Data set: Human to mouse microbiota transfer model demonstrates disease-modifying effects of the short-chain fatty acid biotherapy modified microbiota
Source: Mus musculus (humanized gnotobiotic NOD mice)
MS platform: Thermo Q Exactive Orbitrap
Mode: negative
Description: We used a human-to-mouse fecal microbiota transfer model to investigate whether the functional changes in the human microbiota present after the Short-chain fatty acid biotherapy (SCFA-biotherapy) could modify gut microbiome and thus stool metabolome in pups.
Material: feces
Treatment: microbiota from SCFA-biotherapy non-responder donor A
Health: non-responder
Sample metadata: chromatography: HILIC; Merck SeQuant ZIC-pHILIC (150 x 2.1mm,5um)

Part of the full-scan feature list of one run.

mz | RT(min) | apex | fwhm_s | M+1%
271.155 | 4.97 | 6.2e6 | 6 | 14
349.141 | 4.97 | 6.1e6 | 8 | 27
389.164 | 4.97 | 5.7e6 | 6 | 43
547.277 | 4.97 | 5.2e6 | 6 | 32
203.129 | 4.97 | 4.6e6 | 7 | -
357.191 | 4.97 | 4.4e6 | 7 | -
393.264 | 4.97 | 4.0e6 | 8 | -
225.113 | 4.97 | 3.7e6 | 8 | -
401.217 | 4.97 | 3.6e6 | 9 | -
554.283 | 4.97 | 3.6e6 | 6 | 29
403.233 | 4.97 | 3.2e6 | 6 | -
289.166 | 4.97 | 3.1e6 | 7 | -
243.115 | 4.99 | 3.2e7 | 9 | 30
361.223 | 4.99 | 1.2e7 | 9 | 25
487.236 | 4.99 | 7.7e6 | 22 | 27
227.129 | 4.99 | 6.6e6 | 11 | -
229.155 | 4.99 | 6.3e6 | 9 | -
318.151 | 4.99 | 3.4e6 | 6 | 30
353.172 | 5.00 | 3.2e6 | 14 | -
379.248 | 5.02 | 9.6e6 | 14 | 29
285.170 | 5.20 | 1.3e7 | 26 | 19
236.056 | 5.20 | 5.4e6 | 37 | 13
287.186 | 5.40 | 8.3e6 | 58 | -
241.086 | 5.40 | 5.6e6 | 57 | -
251.056 | 5.83 | 1.4e7 | 13 | 13
182.046 | 5.87 | 8.2e6 | 10 | 10
253.072 | 5.88 | 3.2e6 | 74 | 10
271.061 | 5.91 | 2.4e7 | 27 | 16
257.082 | 5.91 | 3.9e6 | 86 | 20
112.985 | 5.91 | 3.6e6 | 10 | -
295.082 | 5.93 | 4.2e6 | 20 | 14
131.071 | 5.94 | 3.8e6 | 12 | -
269.045 | 5.97 | 1.9e7 | 64 | -
270.049 | 6.02 | 3.3e6 | 35 | -
323.077 | 6.03 | 3.4e6 | 77 | -
101.061 | 6.06 | 1.2e7 | 73 | 7
269.066 | 6.08 | 2.6e7 | 79 | 13
264.087 | 6.08 | 7.1e6 | 36 | 15
182.046 | 6.38 | 3.6e6 | 17 | 9
271.061 | 7.48 | 2.5e7 | 14 | 16
